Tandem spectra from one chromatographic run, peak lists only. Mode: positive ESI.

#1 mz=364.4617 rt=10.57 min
peak_mz | Relative intensity
----- | -----
276.3025 | 17
277.2980 | 20
303.2159 | 14
304.2841 | 24
305.2672 | 18
306.2837 | 24
308.2574 | 16
320.2932 | 19
323.1552 | 24
329.2559 | 15
337.1199 | 25
346.2047 | 79
347.2566 | 100
354.8839 | 22

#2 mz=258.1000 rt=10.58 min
peak_mz | Relative intensity
----- | -----
127.9987 | 12
141.0192 | 15
167.9262 | 8
186.0580 | 10
187.1402 | 10
190.0096 | 18
198.0204 | 9
198.9769 | 41
217.0423 | 11
233.9246 | 10
234.8607 | 14
240.0849 | 74
241.0604 | 100
241.8000 | 9

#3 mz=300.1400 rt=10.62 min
peak_mz | Relative intensity
----- | -----
155.1720 | 22
168.0590 | 48
190.1761 | 17
200.0391 | 43
201.8421 | 17
240.1992 | 20
242.2569 | 18
244.1885 | 29
250.1679 | 36
255.7507 | 23
265.0110 | 72
272.1023 | 29
282.3291 | 81
283.1497 | 100

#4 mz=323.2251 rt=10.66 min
peak_mz | Relative intensity
----- | -----
123.0545 | 10
163.1139 | 11
175.1133 | 12
193.0699 | 11
207.0807 | 11
209.0917 | 19
235.0425 | 27
263.1746 | 41
265.0635 | 23
277.1632 | 16
281.0376 | 12
287.2610 | 29
305.1543 | 100
306.1081 | 12

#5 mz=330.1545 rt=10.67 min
peak_mz | Relative intensity
----- | -----
145.1043 | 7
186.0581 | 12
258.0976 | 1
330.1554 | 100

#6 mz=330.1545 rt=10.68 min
peak_mz | Relative intensity
----- | -----
186.0187 | 53
187.2130 | 7
207.1692 | 100
253.1736 | 7
255.1570 | 7
256.1647 | 6
258.1397 | 10
268.2375 | 18
269.2901 | 6
270.2036 | 10
272.0572 | 11
311.1818 | 9
312.1936 | 13
313.3042 | 15

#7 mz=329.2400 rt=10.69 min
peak_mz | Relative intensity
----- | -----
137.0516 | 40
144.9917 | 24
181.0758 | 23
183.0427 | 29
186.0560 | 90
187.1562 | 26
197.1253 | 37
229.2853 | 20
252.9889 | 23
255.0188 | 89
269.1786 | 46
283.1819 | 23
288.2111 | 23
311.2095 | 100

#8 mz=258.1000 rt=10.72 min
peak_mz | Relative intensity
----- | -----
126.0786 | 12
168.0528 | 11
186.1252 | 13
198.0671 | 40
199.0677 | 18
200.8369 | 10
212.2433 | 22
212.8577 | 14
215.0575 | 18
229.2544 | 10
230.1755 | 17
234.8205 | 19
239.2543 | 20
241.0631 | 100

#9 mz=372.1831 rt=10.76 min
peak_mz | Relative intensity
----- | -----
116.0325 | 27
185.9980 | 57
255.1807 | 43
259.2203 | 30
260.2335 | 28
283.2940 | 57
313.3228 | 31
314.2345 | 42
327.7303 | 27
337.1384 | 33
353.3082 | 30
354.2742 | 100
355.1816 | 81
356.1430 | 97

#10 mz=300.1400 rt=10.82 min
peak_mz | Relative intensity
----- | -----
99.1069 | 6
182.0433 | 5
199.2109 | 37
223.2027 | 7
240.9299 | 10
253.1190 | 10
254.2215 | 25
257.8455 | 10
265.1379 | 11
267.1793 | 13
269.2443 | 6
273.1749 | 11
282.2183 | 88
283.1909 | 100

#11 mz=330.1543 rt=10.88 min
peak_mz | Relative intensity
----- | -----
145.1038 | 7
185.9908 | 31
187.0190 | 6
207.0855 | 100
255.1890 | 9
258.0749 | 13
268.2615 | 30
269.3003 | 14
272.1122 | 18
289.0929 | 8
302.9391 | 6
311.2502 | 13
312.3629 | 89
313.2247 | 38

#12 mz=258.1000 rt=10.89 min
peak_mz | Relative intensity
----- | -----
99.1195 | 5
121.0963 | 8
133.8877 | 6
167.1937 | 11
185.9454 | 15
187.2156 | 5
190.1158 | 13
198.1669 | 14
199.1502 | 34
209.0689 | 11
222.2269 | 6
240.2122 | 49
241.1256 | 100

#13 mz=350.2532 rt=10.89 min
peak_mz | Relative intensity
----- | -----
115.0936 | 12
133.1043 | 8
135.0835 | 4
143.0886 | 14
171.1199 | 100
218.1571 | 8
350.2516 | 11

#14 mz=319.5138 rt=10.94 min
peak_mz | Relative intensity
----- | -----
95.1229 | 100
111.0900 | 72
123.0610 | 13
127.1418 | 32
143.1388 | 39
191.0739 | 44
192.1567 | 33
239.3028 | 26
259.1191 | 24
278.8672 | 40
297.0346 | 19
301.3377 | 41
302.3393 | 29
304.8936 | 14

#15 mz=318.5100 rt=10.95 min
peak_mz | Relative intensity
----- | -----
93.1058 | 9
94.0667 | 12
95.1055 | 100
105.1157 | 6
111.1037 | 53
127.0924 | 47
128.1491 | 6
140.1283 | 4
158.1606 | 5
159.1360 | 17
160.1249 | 4
236.2339 | 4

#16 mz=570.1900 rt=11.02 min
peak_mz | Relative intensity
----- | -----
371.1281 | 12
372.1388 | 9
373.0499 | 28
476.3575 | 10
477.4208 | 53
478.4672 | 30
505.1276 | 6
520.4595 | 13
521.1072 | 100
551.5150 | 4
552.4882 | 4
553.4504 | 6

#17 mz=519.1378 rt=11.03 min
peak_mz | Relative intensity
----- | -----
147.0657 | 14
149.0449 | 68
163.0596 | 5
167.0552 | 8
221.0846 | 15
223.0622 | 5
234.2634 | 4
281.0512 | 100
299.0621 | 74
326.9650 | 21
341.0176 | 15
344.9772 | 28
359.0288 | 11
415.0368 | 31

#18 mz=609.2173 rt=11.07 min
peak_mz | Relative intensity
----- | -----
307.2060 | 17
371.1594 | 15
479.2447 | 14
532.4276 | 28
535.2516 | 25
548.5635 | 19
549.3104 | 28
551.3446 | 37
553.2935 | 17
572.5138 | 38
573.3330 | 16
590.4197 | 53
591.4615 | 100
592.4697 | 70

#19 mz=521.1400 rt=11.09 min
peak_mz | Relative intensity
----- | -----
281.1263 | 19
282.0481 | 13
283.0580 | 29
299.0001 | 6
301.0988 | 7
417.0638 | 4
502.6556 | 4
503.8365 | 8
505.0655 | 100

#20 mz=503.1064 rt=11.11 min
peak_mz | Relative intensity
----- | -----
147.0656 | 27
149.0448 | 100
167.0554 | 14
221.0843 | 26
239.0950 | 9
281.0511 | 93
299.0615 | 66
326.9656 | 26
341.0174 | 22
344.9763 | 38
359.0284 | 16
415.0367 | 53

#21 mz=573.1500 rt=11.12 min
peak_mz | Relative intensity
----- | -----
572.3616 | 34
573.1474 | 100
573.3619 | 15

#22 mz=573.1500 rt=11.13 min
peak_mz | Relative intensity
----- | -----
374.2026 | 14
375.0911 | 18
376.0432 | 10
508.1244 | 11
513.2339 | 7
522.3019 | 7
523.1121 | 17
524.0516 | 100
537.3364 | 12
554.4041 | 14
555.3627 | 58
556.3705 | 16
563.2404 | 10
564.0307 | 17

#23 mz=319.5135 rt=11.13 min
peak_mz | Relative intensity
----- | -----
122.8703 | 11
177.1833 | 11
191.1398 | 28
255.1036 | 12
259.0819 | 20
261.2076 | 10
273.3135 | 14
278.8621 | 43
283.2053 | 14
288.8405 | 10
291.1838 | 31
296.8656 | 11
301.1714 | 100
302.2424 | 71

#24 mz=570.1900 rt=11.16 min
peak_mz | Relative intensity
----- | -----
338.3169 | 5
339.2457 | 6
370.9875 | 13
372.0556 | 8
373.0659 | 23
477.2741 | 18
478.3556 | 8
505.0672 | 6
519.7921 | 7
521.1013 | 100
552.9216 | 7

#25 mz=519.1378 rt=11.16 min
peak_mz | Relative intensity
----- | -----
147.0661 | 16
149.0448 | 76
167.0556 | 12
221.0848 | 19
230.0895 | 6
239.0920 | 8
281.0514 | 100
299.0621 | 86
321.1413 | 5
326.9665 | 28
344.9767 | 39
359.0237 | 19
415.0369 | 37
486.0924 | 6

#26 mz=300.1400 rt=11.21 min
peak_mz | Relative intensity
----- | -----
86.0955 | 7
128.1614 | 13
166.1149 | 19
171.1909 | 25
211.1698 | 9
212.1264 | 21
227.9532 | 10
240.0816 | 17
241.1129 | 23
256.1221 | 9
281.0523 | 8
282.2187 | 63
283.1422 | 100
284.0856 | 16

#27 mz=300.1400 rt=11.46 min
peak_mz | Relative intensity
----- | -----
97.0219 | 21
138.9578 | 11
157.1570 | 25
188.0982 | 12
190.1261 | 17
212.2639 | 17
218.2115 | 12
240.1369 | 34
264.2716 | 11
265.0107 | 15
272.1925 | 14
281.2817 | 23
282.2554 | 55
283.1488 | 100

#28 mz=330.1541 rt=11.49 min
peak_mz | Relative intensity
----- | -----
186.0647 | 34
207.1902 | 100
253.2072 | 8
255.1269 | 8
259.2175 | 6
268.2850 | 26
270.2237 | 7
272.3235 | 7
284.0262 | 11
295.2237 | 13
302.8332 | 10
311.2203 | 7
312.1940 | 26
313.1721 | 27

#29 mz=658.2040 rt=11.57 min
peak_mz | Relative intensity
----- | -----
227.2506 | 6
237.0376 | 9
459.3381 | 37
573.2621 | 18
577.1813 | 8
597.4459 | 8
598.6089 | 7
600.0455 | 11
609.1255 | 12
622.6437 | 8
623.4174 | 11
639.6592 | 17
640.4338 | 35
641.4646 | 100

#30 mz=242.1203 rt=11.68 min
peak_mz | Relative intensity
----- | -----
123.0977 | 4
141.9902 | 5
164.8816 | 7
166.0241 | 4
181.9818 | 33
196.1265 | 6
199.8547 | 8
224.0005 | 100
225.0978 | 23

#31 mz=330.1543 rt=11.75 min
peak_mz | Relative intensity
----- | -----
186.1393 | 26
207.0818 | 100
255.2056 | 5
256.2658 | 8
258.1359 | 8
269.2729 | 9
270.2079 | 5
271.3301 | 4
272.2743 | 9
294.3685 | 4
295.2263 | 4
312.1699 | 12
313.2504 | 30

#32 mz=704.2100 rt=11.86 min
peak_mz | Relative intensity
----- | -----
355.0620 | 29
357.0550 | 42
370.9689 | 54
372.0889 | 26
373.0669 | 45
429.1016 | 25
430.9818 | 74
445.1149 | 49
446.0250 | 30
447.0582 | 100
619.3693 | 47
668.3195 | 26
669.1752 | 78
686.4485 | 34

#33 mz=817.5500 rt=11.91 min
peak_mz | Relative intensity
----- | -----
219.0570 | 11
576.1099 | 100
631.3054 | 8
632.2237 | 71
688.1517 | 11
800.5791 | 5

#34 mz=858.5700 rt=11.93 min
peak_mz | Relative intensity
----- | -----
370.2714 | 37
722.0010 | 17
761.4053 | 21
765.5317 | 33
770.7969 | 17
771.4556 | 35
773.4792 | 58
774.4182 | 21
779.7067 | 25
798.5049 | 38
822.3685 | 71
823.3350 | 21
840.5668 | 100
841.6255 | 35

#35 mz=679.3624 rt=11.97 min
peak_mz | Relative intensity
----- | -----
425.2547 | 13
447.2230 | 9
520.4523 | 8
619.5593 | 23
620.8481 | 9
621.5301 | 20
623.3093 | 23
633.3036 | 18
643.3618 | 35
649.1030 | 9
652.3943 | 10
653.0027 | 9
661.4162 | 100
662.5859 | 69

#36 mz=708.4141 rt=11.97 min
peak_mz | Relative intensity
----- | -----
113.0273 | 7
157.1409 | 6
184.0731 | 100
185.0765 | 19
261.8268 | 6
387.3091 | 7
426.5058 | 6
465.2777 | 7
505.4308 | 7
509.1871 | 10
545.5344 | 7
621.3060 | 29
623.4119 | 8
634.9232 | 8

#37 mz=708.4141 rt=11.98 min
peak_mz | Relative intensity
----- | -----
183.9958 | 9
565.1359 | 5
621.3092 | 100
622.3239 | 8
623.3354 | 12
648.5929 | 5
650.3928 | 5
689.7245 | 11
690.5535 | 25
691.3650 | 8

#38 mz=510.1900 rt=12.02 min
peak_mz | Relative intensity
----- | -----
223.0518 | 25
224.0550 | 7
237.0793 | 100
238.0800 | 35
239.0758 | 76
279.1136 | 5
453.1228 | 13
454.1252 | 8
510.1885 | 11

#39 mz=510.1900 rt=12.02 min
peak_mz | Relative intensity
----- | -----
237.0957 | 19
238.0926 | 7
239.0718 | 17
453.0978 | 12
454.1364 | 7
460.2741 | 6
461.1327 | 100

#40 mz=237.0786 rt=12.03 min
peak_mz | Relative intensity
----- | -----
87.8948 | 7
96.9379 | 20
104.0419 | 100
105.0820 | 33
121.0167 | 17
163.1802 | 13
171.8474 | 8
175.1826 | 31
177.1071 | 27
207.2619 | 24
219.1400 | 93
223.1735 | 13

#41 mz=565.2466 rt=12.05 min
peak_mz | Relative intensity
----- | -----
215.0852 | 4
241.2002 | 4
271.2052 | 11
279.1025 | 6
335.1736 | 18
453.0872 | 7
509.1413 | 100

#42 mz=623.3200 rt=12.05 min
peak_mz | Relative intensity
----- | -----
147.1169 | 6
148.1203 | 3
244.9977 | 6
295.1096 | 3
321.0291 | 2
377.0922 | 6
378.0952 | 5
433.1546 | 33
434.1576 | 53
435.1598 | 11
566.2504 | 2
623.3177 | 100

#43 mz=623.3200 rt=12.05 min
peak_mz | Relative intensity
----- | -----
272.1982 | 10
280.0548 | 9
336.0733 | 11
337.1443 | 9
376.9613 | 13
378.0947 | 11
433.0884 | 61
434.0731 | 100
435.0612 | 18
454.1451 | 9
510.1133 | 34
511.1063 | 33
566.1659 | 54
567.1566 | 78

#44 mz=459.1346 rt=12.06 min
peak_mz | Relative intensity
----- | -----
149.0450 | 5
163.0606 | 18
221.0846 | 11
237.0795 | 100
281.0514 | 5
285.0099 | 4
355.0703 | 11

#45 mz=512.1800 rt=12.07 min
peak_mz | Relative intensity
----- | -----
237.0793 | 42
238.0799 | 31
239.0759 | 100
240.0770 | 26
241.0725 | 24

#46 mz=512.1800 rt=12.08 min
peak_mz | Relative intensity
----- | -----
237.0102 | 8
238.0102 | 6
239.0049 | 19
240.0244 | 7
240.9977 | 7
462.4732 | 18
463.0889 | 100

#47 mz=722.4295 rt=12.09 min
peak_mz | Relative intensity
----- | -----
372.9565 | 8
374.8706 | 8
470.9561 | 10
590.2698 | 9
617.6453 | 9
621.3752 | 16
637.2833 | 18
659.2929 | 19
660.6067 | 10
677.3451 | 14
687.4866 | 12
703.3416 | 20
704.2708 | 24
705.3497 | 100

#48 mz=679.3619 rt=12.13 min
peak_mz | Relative intensity
----- | -----
317.3280 | 13
379.2335 | 33
445.3254 | 19
484.4914 | 100
511.1922 | 21
525.5591 | 24
620.5072 | 17
623.4259 | 70
633.7496 | 20
643.5600 | 49
644.3043 | 32
660.5378 | 20
661.6954 | 67
662.3489 | 97

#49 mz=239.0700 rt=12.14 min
peak_mz | Relative intensity
----- | -----
89.1148 | 23
113.1184 | 15
151.1737 | 10
163.0252 | 9
177.1805 | 26
177.9429 | 13
193.1718 | 27
203.2135 | 14
221.1537 | 100
224.0943 | 8
230.0185 | 7

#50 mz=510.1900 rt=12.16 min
peak_mz | Relative intensity
----- | -----
223.0519 | 5
237.0791 | 100
238.0796 | 33
239.0756 | 75

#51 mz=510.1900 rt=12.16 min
peak_mz | Relative intensity
----- | -----
237.0398 | 19
238.0256 | 7
239.0301 | 19
460.3499 | 9
461.0748 | 100

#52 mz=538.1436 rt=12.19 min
peak_mz | Relative intensity
----- | -----
104.1067 | 100
184.0733 | 18

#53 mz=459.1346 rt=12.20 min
peak_mz | Relative intensity
----- | -----
149.0447 | 4
163.0603 | 19
221.0842 | 11
237.0792 | 100
281.0510 | 5
355.0698 | 11

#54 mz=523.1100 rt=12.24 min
peak_mz | Relative intensity
----- | -----
223.0504 | 39
224.0165 | 8
225.0472 | 28
280.9752 | 51
282.0328 | 24
282.9749 | 68
297.0765 | 19
299.0378 | 49
299.9572 | 17
300.9949 | 25
463.3754 | 9
477.4535 | 10
504.3143 | 15
505.1222 | 100

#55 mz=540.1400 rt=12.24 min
peak_mz | Relative intensity
----- | -----
241.1755 | 5
327.2495 | 8
480.4070 | 5
521.4931 | 9
522.3547 | 14
523.1496 | 100

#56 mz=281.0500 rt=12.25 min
peak_mz | Relative intensity
----- | -----
105.0852 | 4
151.1265 | 20
155.1447 | 5
161.0880 | 4
203.2171 | 9
206.0291 | 21
207.0811 | 60
221.2115 | 15
223.1459 | 11
235.2321 | 12
245.2685 | 25
262.0866 | 6
263.1905 | 100
267.2330 | 5

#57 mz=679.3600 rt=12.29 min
peak_mz | Relative intensity
----- | -----
549.3146 | 12
563.2918 | 12
594.2712 | 23
605.4710 | 12
607.2895 | 12
619.2444 | 39
621.3416 | 28
623.3589 | 19
633.7629 | 13
634.7298 | 12
643.2852 | 16
660.4372 | 14
661.4424 | 100
662.4293 | 81

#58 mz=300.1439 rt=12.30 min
peak_mz | Relative intensity
----- | -----
93.0524 | 13
132.0207 | 18
166.1009 | 22
168.1857 | 55
198.0839 | 13
210.1031 | 10
212.1918 | 10
226.1869 | 21
232.2870 | 11
236.1905 | 14
240.2100 | 24
266.1530 | 33
282.1853 | 48
283.2764 | 100

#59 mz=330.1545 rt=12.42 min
peak_mz | Relative intensity
----- | -----
145.0798 | 17
165.0883 | 9
185.9964 | 36
187.0395 | 8
195.1789 | 7
207.0105 | 100
256.0598 | 9
258.1341 | 9
268.1923 | 30
269.1790 | 11
270.0527 | 12
272.1726 | 9
312.3058 | 23
313.1640 | 24

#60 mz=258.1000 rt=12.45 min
peak_mz | Relative intensity
----- | -----
59.0818 | 10
140.1824 | 9
168.0992 | 10
186.0607 | 18
190.0477 | 11
198.1451 | 14
198.9581 | 56
213.1474 | 48
214.2691 | 13
216.2594 | 16
217.1476 | 19
223.2344 | 20
240.1971 | 100
241.1949 | 95

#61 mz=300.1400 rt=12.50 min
peak_mz | Relative intensity
----- | -----
106.0764 | 5
121.0423 | 10
137.1108 | 7
148.1105 | 6
167.1324 | 7
168.0940 | 6
236.8609 | 8
259.0652 | 22
265.7349 | 14
272.1965 | 8
276.2725 | 12
282.0681 | 15
283.2933 | 100
293.1825 | 14

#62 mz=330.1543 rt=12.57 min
peak_mz | Relative intensity
----- | -----
143.1114 | 8
144.9813 | 6
186.0099 | 36
207.1441 | 100
253.9601 | 7
258.0499 | 8
267.0573 | 5
268.2178 | 27
270.2698 | 11
271.2441 | 5
272.0898 | 12
311.2390 | 10
312.1985 | 16
313.1625 | 24

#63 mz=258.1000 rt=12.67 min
peak_mz | Relative intensity
----- | -----
88.0254 | 8
157.1139 | 11
164.9499 | 5
184.1921 | 12
186.1561 | 6
189.8507 | 9
198.1049 | 14
199.0375 | 53
216.1299 | 7
228.0955 | 15
230.2010 | 16
239.2541 | 18
240.2154 | 40
241.1393 | 100

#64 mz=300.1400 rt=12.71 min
peak_mz | Relative intensity
----- | -----
131.0167 | 16
163.0086 | 17
190.0869 | 14
198.9383 | 12
226.2271 | 19
227.2778 | 24
240.1233 | 26
242.1873 | 18
256.1941 | 12
258.2391 | 23
268.0361 | 12
271.1127 | 23
282.1697 | 100
283.2074 | 84

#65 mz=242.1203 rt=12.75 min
peak_mz | Relative intensity
----- | -----
106.0374 | 10
141.1198 | 15
142.0979 | 11
169.9016 | 17
171.1474 | 20
182.0706 | 59
199.2069 | 35
200.0434 | 19
200.9243 | 27
210.8541 | 15
212.0121 | 11
223.2338 | 22
224.2076 | 100
225.2418 | 57

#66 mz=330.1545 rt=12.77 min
peak_mz | Relative intensity
----- | -----
136.9931 | 4
186.0149 | 19
207.0854 | 100
268.2573 | 24
269.3100 | 6
272.2783 | 11
284.1390 | 6
285.1172 | 7
294.2895 | 4
295.2037 | 8
302.9292 | 5
311.2378 | 5
312.3230 | 14
313.3252 | 21

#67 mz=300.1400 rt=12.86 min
peak_mz | Relative intensity
----- | -----
106.0578 | 13
114.1446 | 9
126.0257 | 6
127.9678 | 6
157.1624 | 9
167.8638 | 6
183.1487 | 7
184.1714 | 6
204.9996 | 8
240.1788 | 23
241.2808 | 7
265.2253 | 12
282.1696 | 81
283.1741 | 100

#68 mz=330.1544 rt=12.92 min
peak_mz | Relative intensity
----- | -----
145.1434 | 8
186.0248 | 27
187.1587 | 9
207.1099 | 100
256.2891 | 6
257.9740 | 10
268.3105 | 24
269.2937 | 13
270.3202 | 8
271.1577 | 9
272.1876 | 12
295.1734 | 6
312.3503 | 30
313.1873 | 30

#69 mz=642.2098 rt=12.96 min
peak_mz | Relative intensity
----- | -----
125.1086 | 5
149.0432 | 5
223.0641 | 13
237.0793 | 56
266.9987 | 9
281.0509 | 18
285.0095 | 24
299.0619 | 16
341.0189 | 15
355.0693 | 100
359.0298 | 14
371.0995 | 7
567.4442 | 5
635.2239 | 5

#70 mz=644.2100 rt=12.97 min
peak_mz | Relative intensity
----- | -----
223.0649 | 8
225.0221 | 6
355.0913 | 27
356.0886 | 16
357.0391 | 41
371.0767 | 23
372.0593 | 22
373.0563 | 40
445.0808 | 9
446.2632 | 9
447.1418 | 25
594.0536 | 13
595.0786 | 100
609.2089 | 19

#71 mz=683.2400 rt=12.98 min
peak_mz | Relative intensity
----- | -----
205.0446 | 31
238.9641 | 21
381.2224 | 24
383.2982 | 93
384.2565 | 59
419.2292 | 22
428.6717 | 24
493.3062 | 100
494.2909 | 85
598.0828 | 42
623.3349 | 63
625.3356 | 81
647.3987 | 31
665.3621 | 49

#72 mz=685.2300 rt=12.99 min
peak_mz | Relative intensity
----- | -----
367.2264 | 6
415.4548 | 14
416.3210 | 8
453.5291 | 5
570.3975 | 15
597.1776 | 10
600.9503 | 8
611.2338 | 8
625.1624 | 9
627.3047 | 12
641.5253 | 9
653.4897 | 7
667.3221 | 56
668.4576 | 100

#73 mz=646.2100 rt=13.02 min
peak_mz | Relative intensity
----- | -----
356.0297 | 9
357.0756 | 28
358.1981 | 20
359.0820 | 19
371.0864 | 9
373.0875 | 30
374.2672 | 12
375.2156 | 20
447.0654 | 6
449.1588 | 9
581.1746 | 12
596.9641 | 100
611.0983 | 15
628.4077 | 12

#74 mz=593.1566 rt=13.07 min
peak_mz | Relative intensity
----- | -----
163.0003 | 12
354.9992 | 100
371.0974 | 27
457.1284 | 8
458.8817 | 8
488.9093 | 10
532.2073 | 9
533.3431 | 21
534.6623 | 9
535.3808 | 13
574.4759 | 23
575.3687 | 60
576.4028 | 10
584.8164 | 48

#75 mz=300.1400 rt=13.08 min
peak_mz | Relative intensity
----- | -----
123.0692 | 9
167.1322 | 9
185.1583 | 24
194.9996 | 11
209.1161 | 11
240.2218 | 17
241.8355 | 9
254.1978 | 36
257.2584 | 11
259.2371 | 16
265.1559 | 21
282.1414 | 100
283.1609 | 100
283.8834 | 24

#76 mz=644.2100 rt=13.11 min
peak_mz | Relative intensity
----- | -----
223.1910 | 15
224.9406 | 9
355.1204 | 43
356.2243 | 24
357.1171 | 29
371.2108 | 28
372.2630 | 14
373.1805 | 41
446.3051 | 7
447.1028 | 26
579.1545 | 11
594.0780 | 16
595.0483 | 100
609.1784 | 15

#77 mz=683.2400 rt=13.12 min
peak_mz | Relative intensity
----- | -----
234.1607 | 35
244.1051 | 49
285.0992 | 39
357.1808 | 35
383.3599 | 39
494.4640 | 34
537.3996 | 41
625.3882 | 83
656.1791 | 32
662.0000 | 36
664.6488 | 35
665.7746 | 100
666.5955 | 34
674.2232 | 64

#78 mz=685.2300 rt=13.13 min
peak_mz | Relative intensity
----- | -----
283.2420 | 6
403.3690 | 9
415.1922 | 9
430.1812 | 7
459.4015 | 5
559.3022 | 8
569.5061 | 5
570.4266 | 8
600.1503 | 11
626.0875 | 10
627.2897 | 6
666.2617 | 14
667.4532 | 66
668.4374 | 100

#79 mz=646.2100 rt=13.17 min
peak_mz | Relative intensity
----- | -----
99.9923 | 93
101.0711 | 72
199.8765 | 85
264.0910 | 79
272.7305 | 98
325.1972 | 87
431.5024 | 78
457.6545 | 84
463.8527 | 100
500.9464 | 71
543.9591 | 79
587.0245 | 85
619.1757 | 86

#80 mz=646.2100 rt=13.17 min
peak_mz | Relative intensity
----- | -----
223.0001 | 19
226.0788 | 15
357.0103 | 25
373.1411 | 26
375.1131 | 22
449.1673 | 37
554.2878 | 17
557.6711 | 18
585.8732 | 19
597.0900 | 100
611.0718 | 24
627.7335 | 35
628.5938 | 26
629.5152 | 30

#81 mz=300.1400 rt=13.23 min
peak_mz | Relative intensity
----- | -----
97.1205 | 7
105.9701 | 10
127.0253 | 14
151.9912 | 8
189.2076 | 15
191.8622 | 7
240.0970 | 34
241.0358 | 14
247.1732 | 13
258.2636 | 8
264.1231 | 8
282.2926 | 59
283.2595 | 100
290.9848 | 10

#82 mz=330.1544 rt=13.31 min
peak_mz | Relative intensity
----- | -----
99.0999 | 6
145.0368 | 15
183.0562 | 6
186.1083 | 34
207.0186 | 100
255.0918 | 8
258.0696 | 9
268.2806 | 29
269.2392 | 14
270.3112 | 6
272.2686 | 15
295.0233 | 8
312.1328 | 13
313.1556 | 20

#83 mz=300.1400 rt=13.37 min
peak_mz | Relative intensity
----- | -----
168.0723 | 27
180.1172 | 11
183.0792 | 32
216.2123 | 12
219.9797 | 16
240.0899 | 32
244.1622 | 9
254.1195 | 16
255.1201 | 17
259.0339 | 11
265.1709 | 19
272.1980 | 9
282.1610 | 85
283.1466 | 100

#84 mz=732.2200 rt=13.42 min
peak_mz | Relative intensity
----- | -----
114.8708 | 12
127.0430 | 15
128.9528 | 14
133.0856 | 18
184.0735 | 100
267.1898 | 14
273.0541 | 12
321.1571 | 14
357.1455 | 16
365.6842 | 13
411.1477 | 12
429.0926 | 18
488.4701 | 13
599.3143 | 15

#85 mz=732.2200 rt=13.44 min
peak_mz | Relative intensity
----- | -----
237.0149 | 100
311.0739 | 22
355.0957 | 25
371.0700 | 37
428.9886 | 76
503.0725 | 24
547.3652 | 25
647.4026 | 23
651.1448 | 35
682.5512 | 21
683.1975 | 43
697.0792 | 48
714.5365 | 24
715.4116 | 36

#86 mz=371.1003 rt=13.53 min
peak_mz | Relative intensity
----- | -----
149.0449 | 6
266.9987 | 48
281.0511 | 9
285.0096 | 100
299.0613 | 5
320.8540 | 4
339.0379 | 4
355.0697 | 82

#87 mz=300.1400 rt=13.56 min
peak_mz | Relative intensity
----- | -----
90.0988 | 20
97.1121 | 8
98.0332 | 9
195.1199 | 7
198.1307 | 12
229.1727 | 5
239.1590 | 6
241.0890 | 6
242.2147 | 6
243.1055 | 16
264.0929 | 24
264.9838 | 20
282.1970 | 52
283.1606 | 100

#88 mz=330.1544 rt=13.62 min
peak_mz | Relative intensity
----- | -----
73.0842 | 5
145.0449 | 5
186.0590 | 37
207.0419 | 100
254.1220 | 7
255.2073 | 11
256.1330 | 11
268.2559 | 23
269.2393 | 18
270.2187 | 12
272.0585 | 15
311.3215 | 13
312.2065 | 25
313.2415 | 35

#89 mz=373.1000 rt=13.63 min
peak_mz | Relative intensity
----- | -----
149.0459 | 4
186.0581 | 13
266.9995 | 12
268.9959 | 41
275.1221 | 4
283.0508 | 7
285.0099 | 22
286.0090 | 14
287.0073 | 81
301.0603 | 7
304.8528 | 5
341.0400 | 6
352.2016 | 4
357.0677 | 100

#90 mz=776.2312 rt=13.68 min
peak_mz | Relative intensity
----- | -----
149.0449 | 11
184.0731 | 100
185.0780 | 7
223.0635 | 15
225.0423 | 7
266.9977 | 7
281.0507 | 26
285.0091 | 18
299.0628 | 17
341.0185 | 23
355.0699 | 70
359.0277 | 22
429.0887 | 8
575.3857 | 6

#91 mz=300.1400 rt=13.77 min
peak_mz | Relative intensity
----- | -----
97.0265 | 13
105.8868 | 26
109.0717 | 10
168.0692 | 37
183.1790 | 8
208.1785 | 27
212.7653 | 13
240.2395 | 20
244.1265 | 12
254.1540 | 8
264.1924 | 36
272.2849 | 10
282.0431 | 44
283.1844 | 100

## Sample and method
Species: Homo sapiens
Instrument: LTQ Velos ETD
Method: LC-MS/MS lipidomics, positive mode
Clinical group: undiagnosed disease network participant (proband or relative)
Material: blood plasma
Study: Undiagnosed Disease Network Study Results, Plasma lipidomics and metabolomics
